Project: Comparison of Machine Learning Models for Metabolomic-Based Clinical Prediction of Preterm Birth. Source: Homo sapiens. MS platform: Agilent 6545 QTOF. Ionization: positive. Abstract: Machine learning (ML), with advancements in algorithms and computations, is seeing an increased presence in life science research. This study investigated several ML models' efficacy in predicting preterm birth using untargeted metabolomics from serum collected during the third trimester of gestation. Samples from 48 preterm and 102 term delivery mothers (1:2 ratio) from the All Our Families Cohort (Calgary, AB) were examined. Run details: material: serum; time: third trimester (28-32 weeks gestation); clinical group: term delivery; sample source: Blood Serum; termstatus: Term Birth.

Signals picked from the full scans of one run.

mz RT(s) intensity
168.025 44 1.2e3
73.532 44 2.4e3
91.014 45 4.6e3
126.999 45 2.0e3
66.018 45 1.3e3
82.014 45 8.2e2
68.982 45 1.4e3
157.083 45 1.3e3
93.011 45 6.8e2
146.081 45 8.5e2
309.164 46 4.8e3
130.086 46 3.5e3
295.149 46 1.1e3
133.097 46 8.1e2
198.940 46 7.8e2
116.070 46 7.6e2
291.154 46 6.9e2
272.943 47 1.8e3
220.933 47 1.7e3
331.146 47 1.5e3
204.957 47 1.4e3
110.071 47 6.4e2
156.077 47 3.1e3
288.920 47 2.2e3
243.941 47 8.1e2
408.918 47 6.7e2
340.930 47 6.7e2
170.092 47 2.8e3
424.895 47 6.5e2
189.160 48 2.4e3
178.058 48 7.3e2
212.040 48 6.5e2
608.872 48 6.7e2
169.095 48 1.6e3
287.069 48 1.0e3
355.056 48 7.3e2
327.050 49 2.4e3
200.040 49 1.1e3
259.063 49 1.1e3
489.102 49 6.3e2
353.128 49 1.1e3
310.911 49 8.8e2
872.828 49 8.2e2
940.814 49 7.9e2
676.858 49 7.9e2
974.810 49 3.5e3
668.867 49 1.7e3
736.854 49 1.6e3
446.886 49 1.6e3
804.842 49 1.2e3
600.880 49 1.2e3
514.873 49 8.8e2
650.847 49 8.2e2
174.937 49 7.7e2
744.844 49 6.7e2
448.178 50 1.9e3
378.898 50 1.4e3
582.860 50 8.2e2
106.950 50 6.6e2
786.822 50 6.6e2
221.018 50 4.1e3
484.052 50 3.3e3
454.202 50 1.8e3
552.039 50 9.0e2
302.073 50 6.8e2
620.026 50 6.5e2
556.857 50 3.2e3
692.832 50 2.7e3
624.845 50 2.7e3
760.819 50 2.2e3
828.806 50 1.5e3
558.855 50 7.7e2
605.180 51 4.5e3
488.870 51 3.3e3
422.880 51 1.4e3
354.893 51 1.2e3
546.829 51 1.2e3
614.815 51 1.1e3
490.868 51 1.0e3
553.166 51 7.8e2
548.826 51 7.3e2
410.855 51 2.0e3
284.909 51 1.5e3
232.896 51 1.4e3
191.040 51 1.3e3
478.841 51 1.2e3
412.851 51 1.1e3
480.839 51 7.9e2
234.893 51 6.5e2
606.785 51 6.3e2
342.867 51 1.3e3
344.864 51 8.0e2
364.052 52 9.7e2
402.823 52 8.9e2
468.813 52 7.1e2
276.877 52 6.3e2
400.825 52 9.8e2
274.880 52 9.2e2
206.893 52 3.3e3
208.891 52 1.8e3
200.068 52 1.0e3
332.838 52 7.8e2
134.018 52 7.2e2
391.120 52 7.1e2
406.036 52 6.7e2
266.849 53 1.2e3
264.852 53 1.1e3
392.794 53 7.5e2
324.806 53 6.6e2
164.029 53 6.3e2
137.071 53 1.4e3
219.026 54 1.7e3
383.114 54 2.7e3
129.102 54 8.9e2
434.689 54 6.8e2
60.080 54 6.3e2
256.820 54 4.6e3
94.065 54 4.5e3
90.091 54 4.3e3
254.823 54 3.3e3
196.864 54 2.2e3
258.817 54 2.0e3
156.042 54 1.9e3
314.778 54 1.8e3
372.736 54 1.7e3
193.155 54 1.4e3
374.733 54 1.4e3
432.692 54 1.3e3
430.695 54 1.2e3
96.922 54 1.2e3
312.781 54 1.1e3
490.650 54 9.9e2
106.086 54 8.6e2
488.653 54 7.5e2
494.841 54 7.1e2
428.698 54 6.8e2
80.947 55 4.9e3
316.775 55 1.2e3
152.022 55 1.0e3
370.739 55 9.6e2
320.965 55 7.8e2
138.906 55 7.2e2
82.945 55 1.3e3
154.058 55 1.0e3
396.007 55 8.5e2
316.110 55 6.5e2
198.862 55 2.2e3
340.046 55 1.5e3
261.011 55 1.2e3
160.036 56 1.8e3
318.968 56 1.2e3
376.927 56 8.4e2
378.924 56 8.4e2
178.107 56 3.6e3
74.096 56 9.2e2
265.175 56 6.5e2
116.106 57 2.3e3
204.055 57 2.0e3
214.140 57 1.3e3
110.060 57 1.1e3
102.127 57 9.5e2
270.957 57 8.7e2
176.127 57 2.7e3
276.216 57 2.6e3
154.084 57 2.4e3
251.195 57 2.3e3
123.091 57 2.1e3
174.150 57 2.0e3
153.102 57 1.4e3
143.118 57 1.3e3
156.100 57 1.3e3
110.071 57 1.2e3
208.154 57 1.2e3
172.133 57 1.0e3
162.050 57 9.5e2
198.112 57 7.9e2
180.101 58 2.3e3
102.091 58 1.2e3
215.139 58 1.1e3
215.175 58 1.1e3
237.051 58 9.5e2
249.103 58 6.8e2
99.092 58 6.5e2
331.110 58 6.5e2
262.065 58 6.4e2
241.154 58 2.4e3
158.153 58 2.3e3
302.123 58 2.2e3
158.117 58 2.1e3
204.123 58 1.8e3
213.123 58 1.8e3
203.140 58 1.7e3
208.094 58 7.6e2
263.109 58 6.4e2
169.058 58 1.5e3
231.144 58 9.0e2
120.091 58 7.2e2
224.089 58 6.9e2
354.108 58 6.4e2
249.155 58 6.3e2
